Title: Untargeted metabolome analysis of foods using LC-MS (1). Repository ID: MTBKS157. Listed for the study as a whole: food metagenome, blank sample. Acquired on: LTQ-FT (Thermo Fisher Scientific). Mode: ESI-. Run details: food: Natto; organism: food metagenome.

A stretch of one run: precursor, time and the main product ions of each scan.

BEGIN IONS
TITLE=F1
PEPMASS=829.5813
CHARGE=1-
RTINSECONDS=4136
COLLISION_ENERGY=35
286.188 11
484.265 10
545.503 6
566.798 5
612.865 11
698.978 5
713.683 12
714.352 7
728.724 20
729.703 5
749.219 5
785.574 35
793.528 9
811.369 100
END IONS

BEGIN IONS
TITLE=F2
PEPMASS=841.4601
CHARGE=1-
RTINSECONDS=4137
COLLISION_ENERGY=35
408.150 14
433.293 10
456.207 31
506.977 10
628.697 15
751.844 25
753.700 13
779.737 58
780.426 100
796.642 50
807.747 14
809.705 15
823.302 92
826.521 41
END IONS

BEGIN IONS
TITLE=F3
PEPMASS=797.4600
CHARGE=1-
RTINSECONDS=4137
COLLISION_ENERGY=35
438.456 16
457.534 15
458.519 30
525.794 8
526.480 27
527.535 9
554.703 7
555.507 4
615.524 13
616.531 100
617.572 36
634.550 8
635.611 11
753.583 4
END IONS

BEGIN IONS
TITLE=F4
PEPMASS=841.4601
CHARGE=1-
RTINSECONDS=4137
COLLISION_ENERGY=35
530.429 55
586.192 16
630.478 26
710.512 18
711.548 43
723.228 17
727.487 17
770.647 22
781.581 84
797.674 52
798.518 100
814.631 26
823.793 45
824.434 67
END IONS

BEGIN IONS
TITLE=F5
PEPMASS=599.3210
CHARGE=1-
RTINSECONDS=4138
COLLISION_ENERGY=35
241.062 25
283.311 100
315.160 36
419.380 38
END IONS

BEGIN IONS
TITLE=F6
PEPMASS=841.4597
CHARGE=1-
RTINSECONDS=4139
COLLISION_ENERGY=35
560.109 18
629.643 26
630.906 13
711.719 23
725.630 29
777.044 26
780.467 21
781.484 79
798.565 71
809.772 14
812.668 25
819.887 32
823.492 55
824.506 100
END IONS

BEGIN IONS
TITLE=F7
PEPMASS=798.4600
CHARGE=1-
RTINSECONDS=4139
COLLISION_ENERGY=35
438.113 20
438.858 20
458.509 15
459.541 27
526.275 38
527.480 17
554.705 16
555.643 17
616.635 66
617.561 100
618.507 42
634.618 17
635.504 15
754.557 18
END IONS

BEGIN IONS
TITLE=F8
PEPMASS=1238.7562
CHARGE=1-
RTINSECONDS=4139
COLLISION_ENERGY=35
424.384 45
542.485 34
795.214 51
795.891 35
928.367 65
990.769 37
992.866 32
1001.495 54
1035.921 30
1107.980 34
1164.795 38
1176.594 40
1182.787 95
1194.581 100
END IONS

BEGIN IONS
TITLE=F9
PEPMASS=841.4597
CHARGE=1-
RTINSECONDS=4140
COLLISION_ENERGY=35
470.431 20
543.403 16
557.170 20
701.071 52
704.803 15
706.558 21
772.604 13
782.786 19
783.594 13
797.560 12
798.566 100
799.637 89
825.481 46
826.354 11
END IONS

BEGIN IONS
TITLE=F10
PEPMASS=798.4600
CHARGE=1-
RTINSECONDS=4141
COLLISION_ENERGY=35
438.478 16
439.530 18
457.406 12
458.393 14
459.545 13
526.562 14
527.520 17
555.506 6
615.431 18
616.466 55
617.474 100
618.432 22
635.611 16
754.468 5
END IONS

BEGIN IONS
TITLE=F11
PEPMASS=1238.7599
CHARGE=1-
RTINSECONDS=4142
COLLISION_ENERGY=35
599.481 75
645.823 17
758.743 38
795.552 100
867.914 21
1002.584 19
1089.606 23
1167.758 58
1172.359 27
1208.433 13
1215.736 49
1219.800 41
1220.652 62
1221.432 23
END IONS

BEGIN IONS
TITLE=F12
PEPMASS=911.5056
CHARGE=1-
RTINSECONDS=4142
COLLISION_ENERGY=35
437.433 11
457.390 44
509.550 8
525.569 35
597.298 8
615.545 90
703.454 15
747.675 9
765.509 23
848.570 7
849.610 34
865.525 17
892.783 15
893.548 100
END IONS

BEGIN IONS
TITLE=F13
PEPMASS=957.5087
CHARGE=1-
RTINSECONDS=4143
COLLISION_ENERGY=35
525.603 24
539.442 7
541.591 32
587.387 9
597.661 7
749.519 8
795.360 8
820.691 8
895.636 100
912.578 10
913.538 24
935.466 8
939.397 38
942.413 9
END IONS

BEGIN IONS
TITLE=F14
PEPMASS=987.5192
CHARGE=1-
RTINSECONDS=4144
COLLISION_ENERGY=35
570.431 28
634.421 42
779.569 44
868.966 43
913.470 21
924.609 19
925.700 28
942.621 22
943.669 37
955.940 34
957.619 100
964.644 31
968.493 35
969.445 62
END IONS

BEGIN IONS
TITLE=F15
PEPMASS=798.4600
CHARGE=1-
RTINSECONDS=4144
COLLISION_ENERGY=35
437.486 7
438.489 7
439.514 19
457.427 17
458.661 13
459.505 27
526.578 16
527.461 28
555.498 10
615.622 9
616.593 44
617.565 100
618.444 15
635.559 13
END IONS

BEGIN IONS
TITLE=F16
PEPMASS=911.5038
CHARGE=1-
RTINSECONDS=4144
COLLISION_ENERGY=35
425.487 8
437.516 22
457.508 26
509.430 5
525.419 27
571.331 6
597.247 12
615.496 77
703.465 19
747.667 7
765.525 13
849.450 45
865.595 9
893.575 100
END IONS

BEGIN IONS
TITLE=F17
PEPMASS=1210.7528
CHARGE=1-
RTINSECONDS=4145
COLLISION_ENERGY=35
633.504 21
697.640 23
808.675 24
832.563 20
851.010 22
970.885 27
1022.643 32
1080.987 22
1088.299 21
1121.633 34
1148.694 46
1166.484 100
1191.821 48
1192.596 76
END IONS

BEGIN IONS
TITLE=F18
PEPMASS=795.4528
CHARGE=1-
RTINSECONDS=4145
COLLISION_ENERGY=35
409.364 5
437.503 33
457.479 30
499.528 4
525.528 33
553.357 10
597.545 4
615.542 100
633.573 8
733.286 4
END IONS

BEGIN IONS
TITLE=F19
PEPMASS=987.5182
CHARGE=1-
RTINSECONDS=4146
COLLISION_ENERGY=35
501.450 28
570.428 39
661.635 43
778.366 58
841.775 38
899.576 29
924.389 62
925.585 65
943.710 33
944.845 26
954.661 50
957.832 26
968.534 93
969.501 100
END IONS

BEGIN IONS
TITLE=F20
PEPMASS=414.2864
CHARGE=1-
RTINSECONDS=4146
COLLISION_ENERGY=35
370.318 100
END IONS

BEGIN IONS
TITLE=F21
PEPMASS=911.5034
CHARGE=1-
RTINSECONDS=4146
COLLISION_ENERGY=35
437.447 26
457.476 56
525.555 47
553.533 12
571.481 7
597.484 12
615.452 100
703.446 26
765.478 20
849.623 55
865.619 11
867.540 6
893.007 27
893.641 97
END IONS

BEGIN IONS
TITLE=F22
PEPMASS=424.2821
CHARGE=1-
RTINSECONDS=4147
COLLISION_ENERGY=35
240.184 10
324.297 16
380.379 100
END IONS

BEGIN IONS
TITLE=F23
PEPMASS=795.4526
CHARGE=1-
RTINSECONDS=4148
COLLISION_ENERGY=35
409.381 6
425.314 6
437.393 20
455.505 8
457.433 44
525.485 31
615.539 100
633.557 14
733.301 4
751.431 10
END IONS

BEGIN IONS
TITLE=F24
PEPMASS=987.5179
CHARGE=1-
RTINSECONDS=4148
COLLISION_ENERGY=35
501.553 21
570.671 27
641.196 16
660.361 40
778.295 15
840.567 15
882.400 17
924.485 49
925.467 32
942.687 22
943.872 21
956.278 20
968.422 100
969.599 72
END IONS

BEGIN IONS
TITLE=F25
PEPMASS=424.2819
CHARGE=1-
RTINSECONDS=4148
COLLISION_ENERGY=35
240.189 8
324.342 19
380.354 100
END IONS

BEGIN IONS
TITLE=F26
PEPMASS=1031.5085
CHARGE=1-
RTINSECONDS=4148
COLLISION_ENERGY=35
389.298 51
609.539 38
685.763 67
831.340 62
838.539 63
882.817 39
884.934 43
902.554 34
926.495 69
987.623 53
995.763 56
1001.354 100
1009.705 32
1013.648 100
END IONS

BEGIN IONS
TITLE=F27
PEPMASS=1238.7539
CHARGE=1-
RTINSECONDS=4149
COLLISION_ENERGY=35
424.362 6
707.525 4
794.405 6
795.570 100
1049.932 10
1089.561 7
1175.563 5
1193.384 9
1194.430 12
1206.240 8
1207.492 16
1219.734 32
1221.057 19
END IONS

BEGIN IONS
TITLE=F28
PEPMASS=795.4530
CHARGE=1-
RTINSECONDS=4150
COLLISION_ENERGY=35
409.448 5
437.439 27
457.420 32
497.408 4
525.579 34
553.570 8
571.468 8
615.552 100
633.581 10
770.618 4
END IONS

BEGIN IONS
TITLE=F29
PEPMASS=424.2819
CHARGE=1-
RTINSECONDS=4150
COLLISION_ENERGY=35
240.277 10
324.348 17
380.371 100
END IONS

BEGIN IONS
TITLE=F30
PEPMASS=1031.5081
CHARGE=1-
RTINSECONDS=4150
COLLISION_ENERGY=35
418.310 22
489.094 22
572.468 62
696.999 50
773.646 28
901.566 22
933.195 59
935.413 32
941.541 31
985.504 27
986.116 39
987.669 90
1000.697 31
1013.253 100
END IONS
